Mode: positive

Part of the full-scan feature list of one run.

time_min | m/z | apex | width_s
8.48 | 142.960 | 7.1e0 | 4
8.48 | 138.980 | 6.1e0 | 3
8.49 | 143.960 | 1.6e1 | 4
8.49 | 236.951 | 9.0e0 | 5
8.49 | 143.038 | 6.1e0 | 3
8.51 | 159.968 | 1.8e1 | 5
8.51 | 113.021 | 1.1e1 | 6
8.51 | 157.000 | 6.9e0 | 3
8.51 | 101.508 | 4.1e0 | 10
8.52 | 100.510 | 2.0e1 | 12
8.52 | 111.521 | 1.4e1 | 9
8.52 | 182.978 | 1.6e1 | 4
8.52 | 101.009 | 5.1e0 | 4
8.53 | 119.054 | 2.0e0 | 5
8.56 | 102.012 | 7.1e0 | 5
8.57 | 467.265 | 3.0e0 | 4
8.57 | 102.131 | 4.1e0 | 5
8.58 | 169.983 | 1.7e1 | 5
8.58 | 157.962 | 3.0e0 | 4
8.60 | 117.938 | 1.5e1 | 3
8.62 | 114.967 | 1.0e1 | 3
8.63 | 111.982 | 2.4e1 | 16
8.63 | 143.039 | 7.1e0 | 6
8.65 | 111.522 | 1.9e1 | 6
8.65 | 126.958 | 7.1e0 | 5
8.66 | 112.963 | 1.5e1 | 9
8.67 | 101.512 | 4.1e0 | 3
8.67 | 550.300 | 2.0e0 | 6
8.68 | 113.016 | 1.0e1 | 9
8.68 | 113.515 | 3.0e0 | 3
8.68 | 158.005 | 2.6e1 | 8
8.69 | 125.981 | 5.1e0 | 4
8.70 | 236.943 | 9.1e0 | 8
8.70 | 144.990 | 7.1e0 | 3
8.70 | 101.070 | 5.1e0 | 4
8.71 | 115.967 | 2.4e1 | 9
8.71 | 108.965 | 3.0e0 | 5
8.72 | 303.887 | 1.1e1 | 4
8.73 | 110.021 | 2.8e1 | 6
8.73 | 130.004 | 1.2e1 | 5
8.74 | 145.934 | 1.8e1 | 4
8.74 | 112.517 | 8.1e0 | 6
8.75 | 110.519 | 3.0e0 | 3
8.75 | 146.982 | 3.0e0 | 4
8.76 | 117.967 | 1.1e1 | 5
8.77 | 111.519 | 1.7e1 | 17
8.77 | 213.895 | 6.1e0 | 4
8.77 | 254.923 | 5.1e0 | 3
8.77 | 313.898 | 3.0e0 | 3
8.78 | 100.509 | 2.6e1 | 24
8.78 | 128.031 | 3.0e0 | 4
8.79 | 114.976 | 1.4e1 | 4
8.79 | 143.038 | 5.1e0 | 3
8.79 | 112.971 | 1.6e1 | 4
8.79 | 143.962 | 1.3e1 | 4
8.81 | 536.351 | 1.0e1 | 5
8.81 | 117.936 | 9.1e0 | 3
8.81 | 182.998 | 7.7e0 | 3
8.82 | 241.883 | 1.7e1 | 6
8.83 | 115.966 | 1.4e1 | 4
8.84 | 110.019 | 3.2e1 | 21
8.85 | 158.006 | 1.9e1 | 8
8.85 | 114.019 | 4.1e0 | 5
8.86 | 138.981 | 6.1e0 | 8
8.87 | 113.017 | 1.1e1 | 3
8.87 | 199.991 | 9.1e0 | 8
8.87 | 139.026 | 4.1e0 | 3
8.87 | 282.219 | 3.0e0 | 4
8.89 | 154.992 | 1.8e1 | 7
8.89 | 117.936 | 1.0e1 | 5
8.90 | 111.982 | 2.1e1 | 6
8.90 | 114.972 | 1.4e1 | 4
8.90 | 149.958 | 1.1e1 | 3
8.90 | 117.932 | 5.4e0 | 9
8.90 | 286.934 | 2.0e0 | 4
8.90 | 489.734 | 2.0e0 | 4
8.90 | 147.964 | 8.1e0 | 5
8.90 | 101.505 | 6.5e0 | 4
8.90 | 110.521 | 5.1e0 | 6
8.91 | 139.991 | 1.8e1 | 5
8.92 | 102.013 | 6.1e0 | 5
8.93 | 137.983 | 6.1e0 | 7
8.95 | 125.970 | 7.1e0 | 6
8.95 | 480.726 | 2.0e0 | 6
8.95 | 139.988 | 2.3e1 | 7
8.95 | 115.967 | 1.8e1 | 11
8.95 | 241.885 | 1.4e1 | 3
8.95 | 243.881 | 7.1e0 | 5
8.95 | 111.958 | 3.3e0 | 5
8.96 | 100.008 | 5.1e0 | 4
8.97 | 113.016 | 1.2e1 | 4
8.97 | 143.959 | 1.2e1 | 7
8.98 | 142.964 | 5.1e0 | 5
8.99 | 102.512 | 6.5e0 | 3
9.00 | 142.995 | 4.1e0 | 4
9.01 | 111.984 | 2.3e1 | 12
9.01 | 109.523 | 3.0e0 | 4
9.01 | 404.213 | 3.7e1 | 7
9.01 | 147.063 | 6.7e0 | 6
9.01 | 100.013 | 6.1e0 | 3
9.02 | 790.393 | 1.8e1 | 3
9.02 | 425.139 | 1.1e1 | 5
9.03 | 199.992 | 1.1e1 | 4
9.03 | 140.993 | 8.9e0 | 3
9.03 | 102.092 | 5.1e0 | 6
9.03 | 140.946 | 4.1e0 | 4
9.03 | 116.978 | 3.0e0 | 5
9.04 | 121.066 | 3.6e1 | 8
9.04 | 281.110 | 1.8e1 | 7
9.04 | 112.520 | 1.0e1 | 6
9.04 | 400.225 | 5.1e0 | 5
9.05 | 486.101 | 2.3e1 | 7
9.05 | 143.964 | 1.2e1 | 4
9.06 | 109.028 | 3.0e0 | 4
9.06 | 139.992 | 2.6e1 | 4
9.07 | 112.962 | 1.7e1 | 4
9.07 | 153.980 | 8.1e0 | 4
9.07 | 127.042 | 4.1e0 | 3
9.08 | 111.520 | 1.6e1 | 5
9.08 | 319.235 | 1.2e1 | 3
9.11 | 112.517 | 8.1e0 | 2
9.12 | 419.222 | 2.2e1 | 7
9.12 | 143.962 | 1.8e1 | 5
9.12 | 285.907 | 3.0e0 | 3
9.12 | 114.973 | 1.1e1 | 7
9.12 | 101.073 | 7.1e0 | 4
9.12 | 103.959 | 2.0e0 | 4
9.12 | 282.208 | 2.0e0 | 3
9.13 | 184.984 | 2.0e1 | 8
9.13 | 457.180 | 4.1e0 | 4
9.14 | 102.135 | 4.1e0 | 3
9.15 | 137.988 | 6.6e0 | 4
9.15 | 126.961 | 5.3e0 | 6
9.17 | 109.018 | 2.0e0 | 8
9.17 | 171.994 | 1.4e1 | 8
9.18 | 101.067 | 8.1e0 | 6
9.19 | 241.880 | 2.0e1 | 2
9.20 | 234.021 | 3.0e0 | 4
9.21 | 433.253 | 2.2e1 | 6
9.21 | 114.973 | 9.5e0 | 3
9.21 | 117.937 | 6.1e0 | 4
9.22 | 127.970 | 6.1e0 | 4
9.23 | 182.974 | 2.5e1 | 3
9.23 | 100.014 | 7.9e0 | 10
9.23 | 110.520 | 6.1e0 | 6
9.23 | 159.968 | 1.9e1 | 6
9.24 | 433.245 | 2.8e1 | 8
9.24 | 389.199 | 1.2e1 | 3
9.26 | 404.212 | 3.0e1 | 6
9.26 | 139.022 | 2.0e0 | 4
9.27 | 101.507 | 5.1e0 | 5
9.28 | 111.985 | 2.2e1 | 5
9.28 | 169.973 | 1.7e1 | 6
9.28 | 113.016 | 1.1e1 | 12
9.28 | 127.976 | 4.1e0 | 3
9.29 | 158.007 | 1.6e1 | 5
9.29 | 208.940 | 6.1e0 | 5
9.30 | 139.989 | 2.6e1 | 11
9.30 | 112.520 | 1.0e1 | 4
9.30 | 137.989 | 3.0e0 | 7
9.32 | 114.018 | 4.1e0 | 3
9.33 | 111.516 | 1.7e1 | 3
9.33 | 275.211 | 6.1e0 | 5
9.34 | 154.985 | 1.9e1 | 6
9.34 | 101.006 | 4.1e0 | 9
9.34 | 201.008 | 3.0e0 | 3
9.34 | 116.961 | 3.0e0 | 4
9.35 | 176.973 | 6.1e0 | 4
9.36 | 115.969 | 1.9e1 | 4
9.36 | 171.995 | 1.4e1 | 7
9.36 | 101.071 | 9.1e0 | 6
9.36 | 512.831 | 4.1e0 | 3
9.37 | 199.985 | 6.3e0 | 4
9.38 | 153.017 | 4.1e0 | 6
9.38 | 108.965 | 3.0e0 | 3
9.38 | 146.982 | 3.0e0 | 5
9.39 | 159.964 | 1.8e1 | 7
9.39 | 183.960 | 5.1e0 | 5
9.39 | 282.219 | 2.0e0 | 4
9.39 | 258.886 | 1.2e1 | 5
9.40 | 139.990 | 3.2e1 | 6
9.40 | 111.980 | 2.0e1 | 12
9.41 | 115.964 | 2.0e1 | 10
9.42 | 156.962 | 1.5e1 | 2
9.42 | 101.011 | 5.1e0 | 5
9.42 | 316.272 | 3.0e0 | 6
9.44 | 159.969 | 1.5e1 | 10
9.44 | 156.989 | 1.1e1 | 4
9.45 | 114.018 | 3.0e0 | 3
9.46 | 111.984 | 2.0e1 | 13
9.46 | 117.935 | 1.0e1 | 7
9.46 | 110.516 | 8.1e0 | 4
9.47 | 110.017 | 3.2e1 | 6
9.47 | 147.969 | 7.1e0 | 5
9.47 | 137.956 | 4.1e0 | 5
9.47 | 131.967 | 4.1e0 | 3
9.48 | 112.953 | 1.2e1 | 6
9.49 | 113.015 | 9.1e0 | 6
9.50 | 111.517 | 1.9e1 | 7
9.50 | 102.011 | 7.8e0 | 2
9.50 | 158.001 | 1.5e1 | 5
9.50 | 101.018 | 4.1e0 | 6
9.52 | 114.971 | 1.3e1 | 4
9.53 | 241.884 | 2.0e1 | 9
9.53 | 100.009 | 6.1e0 | 4
9.53 | 142.993 | 3.0e0 | 4
9.54 | 169.978 | 2.3e1 | 5
9.54 | 432.253 | 3.0e0 | 3
9.55 | 100.510 | 2.4e1 | 28
9.56 | 139.992 | 2.4e1 | 5
9.56 | 184.988 | 2.8e1 | 7
9.56 | 101.066 | 5.1e0 | 5
9.56 | 313.922 | 3.0e0 | 3
9.57 | 140.990 | 1.2e1 | 7
9.57 | 364.128 | 7.1e0 | 4
9.58 | 256.928 | 3.0e0 | 4
9.59 | 102.127 | 7.1e0 | 4
9.61 | 125.971 | 7.1e0 | 6
9.61 | 109.522 | 4.1e0 | 5
9.61 | 115.966 | 2.4e1 | 3
9.61 | 149.021 | 4.1e0 | 4
9.62 | 293.207 | 1.1e1 | 5
9.62 | 102.031 | 3.0e0 | 2
9.63 | 129.953 | 4.1e0 | 4
9.64 | 141.963 | 3.7e1 | 6
9.65 | 110.521 | 6.1e0 | 6
9.65 | 101.509 | 4.1e0 | 6
9.67 | 139.987 | 2.6e1 | 11
9.67 | 115.968 | 1.8e1 | 3
9.67 | 223.986 | 6.4e0 | 6
9.67 | 204.971 | 6.1e0 | 2
9.67 | 160.963 | 3.0e0 | 5
9.68 | 258.896 | 1.8e1 | 5
9.68 | 111.517 | 1.5e1 | 4
9.69 | 112.964 | 1.3e1 | 3
9.69 | 137.957 | 4.1e0 | 4
9.70 | 303.891 | 1.0e1 | 4
9.70 | 102.010 | 8.1e0 | 5
9.72 | 144.983 | 7.1e0 | 4
9.73 | 102.136 | 4.1e0 | 4
9.73 | 109.521 | 3.0e0 | 2
9.74 | 110.019 | 3.8e1 | 89
9.74 | 115.965 | 1.8e1 | 4
9.75 | 117.964 | 1.1e1 | 6
9.76 | 128.951 | 4.1e1 | 7
9.76 | 165.990 | 7.1e0 | 5
9.77 | 100.510 | 2.8e1 | 13
9.78 | 111.521 | 2.4e1 | 23
9.78 | 112.516 | 1.3e1 | 3
9.78 | 458.177 | 3.0e0 | 3
9.78 | 171.154 | 3.0e0 | 5
9.78 | 139.991 | 2.7e1 | 6
9.79 | 112.963 | 1.4e1 | 7
9.79 | 299.215 | 8.1e0 | 4
9.81 | 199.988 | 8.4e0 | 3
9.81 | 127.972 | 5.1e0 | 3
9.82 | 169.984 | 1.8e1 | 5
9.82 | 165.985 | 8.1e0 | 5
9.83 | 115.967 | 1.9e1 | 9
9.83 | 128.029 | 4.1e0 | 5
9.83 | 101.513 | 3.0e0 | 5
9.84 | 100.011 | 9.1e0 | 7
9.84 | 102.016 | 8.1e0 | 5
9.84 | 295.230 | 4.1e0 | 6
9.85 | 144.984 | 5.1e0 | 5
9.87 | 100.015 | 4.1e0 | 5
9.87 | 114.016 | 4.1e0 | 5
9.88 | 124.954 | 3.0e0 | 8
9.88 | 143.965 | 1.5e1 | 6
9.88 | 140.998 | 9.6e0 | 3
9.88 | 112.522 | 8.1e0 | 6
9.88 | 157.079 | 3.0e0 | 3
9.91 | 111.982 | 2.2e1 | 14
9.91 | 159.969 | 1.5e1 | 2
9.92 | 184.988 | 2.3e1 | 9
9.92 | 241.886 | 1.3e1 | 3
9.92 | 113.019 | 1.3e1 | 5
9.94 | 202.968 | 5.1e0 | 3
9.96 | 139.990 | 2.7e1 | 7
9.96 | 101.508 | 5.1e0 | 5
9.96 | 102.503 | 3.0e0 | 5
9.97 | 241.891 | 2.1e1 | 5
9.98 | 140.949 | 5.4e0 | 4
9.99 | 154.992 | 2.1e1 | 7
9.99 | 110.521 | 6.1e0 | 5
9.99 | 140.997 | 1.2e1 | 5
9.99 | 102.031 | 4.1e0 | 9
10.01 | 153.987 | 7.5e0 | 7
10.02 | 114.973 | 1.0e1 | 5
10.02 | 144.977 | 6.1e0 | 4
10.02 | 116.973 | 3.0e0 | 4
10.03 | 112.515 | 1.2e1 | 10
10.05 | 113.017 | 1.3e1 | 4
10.05 | 293.208 | 1.0e1 | 6
10.05 | 142.962 | 6.3e0 | 4
10.05 | 139.986 | 2.1e1 | 4
10.06 | 111.986 | 2.1e1 | 6
10.06 | 112.520 | 1.1e1 | 4
10.06 | 102.026 | 8.8e0 | 5
10.08 | 112.959 | 1.2e1 | 11
10.08 | 169.973 | 1.1e1 | 2
10.08 | 102.124 | 5.8e0 | 2
10.08 | 366.171 | 4.1e0 | 3
10.09 | 147.970 | 1.0e1 | 3
10.09 | 185.984 | 7.0e0 | 2
10.09 | 114.020 | 4.1e0 | 5
10.10 | 115.966 | 2.4e1 | 11
10.10 | 154.987 | 2.2e1 | 6
10.10 | 158.007 | 2.1e1 | 5
10.10 | 184.985 | 1.9e1 | 4
10.10 | 100.016 | 8.1e0 | 11
10.10 | 167.982 | 5.6e0 | 5
10.10 | 103.954 | 3.0e0 | 7
10.10 | 170.987 | 3.9e0 | 3
10.11 | 114.972 | 1.1e1 | 6
10.11 | 446.249 | 5.1e0 | 5
10.11 | 166.985 | 3.0e0 | 4
10.12 | 125.965 | 7.1e0 | 2
10.12 | 127.971 | 5.1e0 | 8
10.13 | 159.965 | 1.6e1 | 7
10.14 | 156.974 | 1.5e1 | 4
10.15 | 130.011 | 9.1e0 | 5
10.16 | 241.885 | 1.8e1 | 5
10.16 | 155.973 | 7.1e0 | 4
10.16 | 102.011 | 5.9e0 | 5
10.16 | 100.006 | 5.1e0 | 4
10.16 | 102.105 | 3.0e0 | 4
10.16 | 102.136 | 3.0e0 | 5
10.16 | 694.401 | 3.9e1 | 12
10.16 | 730.285 | 3.5e1 | 12
10.16 | 659.365 | 3.3e1 | 8
10.16 | 111.983 | 1.5e1 | 3
10.16 | 112.966 | 1.4e1 | 4
10.16 | 262.226 | 3.0e0 | 5
10.16 | 128.030 | 2.0e0 | 4
10.17 | 677.393 | 1.3e1 | 4
10.17 | 416.209 | 5.1e0 | 5
10.17 | 110.524 | 5.1e0 | 8
10.18 | 131.972 | 6.1e0 | 2
10.18 | 109.023 | 4.1e0 | 5
10.19 | 112.521 | 1.5e1 | 4
10.19 | 140.960 | 1.1e1 | 6
10.19 | 515.320 | 1.1e1 | 5
10.20 | 695.397 | 2.3e1 | 7
10.21 | 165.988 | 1.1e1 | 6
10.21 | 102.032 | 8.8e0 | 3
10.21 | 497.317 | 3.6e1 | 7
10.21 | 660.365 | 1.8e1 | 6
10.21 | 145.928 | 1.1e1 | 8
10.21 | 149.952 | 5.1e0 | 6
10.23 | 699.362 | 2.8e1 | 5
10.23 | 169.983 | 1.5e1 | 5
10.25 | 113.018 | 1.8e1 | 9
10.25 | 471.248 | 3.4e0 | 8
10.26 | 145.936 | 1.5e1 | 4
10.27 | 366.152 | 1.9e1 | 4
10.27 | 101.507 | 4.6e0 | 9
10.29 | 184.988 | 2.6e1 | 19
10.29 | 146.981 | 4.1e0 | 6
10.29 | 117.934 | 4.1e0 | 3
10.29 | 286.899 | 3.0e0 | 4
10.30 | 367.150 | 2.2e1 | 5
10.30 | 277.216 | 7.1e0 | 7
10.31 | 368.140 | 1.0e1 | 4
10.31 | 137.962 | 5.1e0 | 4
10.31 | 112.087 | 3.6e0 | 3
10.31 | 239.897 | 3.0e0 | 3
10.31 | 111.656 | 3.0e0 | 5
10.32 | 317.214 | 1.1e1 | 7
10.32 | 258.889 | 1.2e1 | 5
10.32 | 102.039 | 5.1e0 | 4
10.32 | 143.036 | 3.0e0 | 3
10.33 | 113.016 | 1.1e1 | 3
10.33 | 165.989 | 9.5e0 | 4
10.34 | 139.990 | 3.5e1 | 24
10.34 | 159.968 | 1.2e1 | 3
10.34 | 101.069 | 4.2e0 | 5
10.34 | 125.967 | 4.1e0 | 3
10.36 | 199.978 | 7.1e0 | 5
10.37 | 158.010 | 1.5e1 | 13
10.37 | 102.130 | 5.1e0 | 3
10.38 | 110.517 | 8.0e0 | 5
10.38 | 101.006 | 5.1e0 | 7
10.38 | 149.026 | 4.1e0 | 5
10.38 | 114.019 | 3.0e0 | 4
10.38 | 111.938 | 2.0e0 | 5
10.38 | 153.986 | 9.1e0 | 6
10.39 | 519.324 | 3.1e1 | 8
10.41 | 111.979 | 1.7e1 | 4
10.41 | 728.286 | 7.1e0 | 3
10.41 | 369.146 | 6.1e0 | 4
10.41 | 155.984 | 5.1e0 | 6
10.41 | 181.128 | 4.1e0 | 8
10.42 | 143.045 | 4.1e0 | 4
10.43 | 366.146 | 2.7e1 | 7
10.43 | 520.278 | 2.3e1 | 7
10.43 | 355.281 | 9.3e0 | 3
10.43 | 571.235 | 6.1e0 | 4
10.43 | 274.892 | 3.0e0 | 3
10.43 | 367.149 | 4.1e1 | 3
